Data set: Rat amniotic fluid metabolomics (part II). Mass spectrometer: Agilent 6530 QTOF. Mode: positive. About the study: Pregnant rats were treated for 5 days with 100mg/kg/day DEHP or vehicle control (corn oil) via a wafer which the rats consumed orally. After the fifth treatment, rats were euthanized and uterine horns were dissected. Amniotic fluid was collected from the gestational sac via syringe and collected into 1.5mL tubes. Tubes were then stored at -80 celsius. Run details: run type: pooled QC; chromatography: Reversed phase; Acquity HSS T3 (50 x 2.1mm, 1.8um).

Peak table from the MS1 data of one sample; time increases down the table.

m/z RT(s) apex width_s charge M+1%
208.076 872 1.1e4 5 2 22
277.144 872 1.0e4 5 1 18
178.563 872 3.0e3 5 - -
262.113 873 2.0e3 8 - -
129.029 874 2.2e3 10 - -
173.977 875 1.9e3 21 - -
186.990 875 2.8e3 16 - -
275.118 877 2.5e3 7 - -
227.164 877 2.0e3 6 - -
191.164 878 4.8e3 7 - -
140.985 878 2.6e3 5 - -
136.041 878 1.9e3 9 - -
59.050 878 3.8e3 7 - -
115.112 878 2.9e3 7 - -
192.141 881 2.2e3 4 - -
239.178 881 2.9e3 6 - -
216.196 882 5.5e3 5 1 18
315.121 882 3.4e3 5 1 28
170.990 884 2.0e3 18 - -
214.918 886 2.2e3 25 - -
129.026 886 2.1e3 18 - -
140.994 892 2.7e3 5 - -
277.143 893 4.0e3 12 1 22
136.043 894 2.2e3 27 - -
265.145 897 2.2e3 10 - -
144.984 898 2.9e3 138 - -
249.113 899 2.4e3 3 - -
222.960 900 2.3e3 51 - -
177.056 900 3.2e3 5 - -
156.990 902 2.2e3 21 - -
347.186 903 3.2e3 5 1 24
297.168 905 2.9e3 9 1 30
241.177 905 2.8e3 5 - -
261.083 905 2.3e3 4 - -
151.557 906 3.8e3 6 - -
302.107 906 3.7e3 6 - -
186.989 906 3.1e3 30 - -
57.071 906 2.8e3 5 - -
194.119 909 3.3e3 4 - -
140.990 909 2.5e3 8 - -
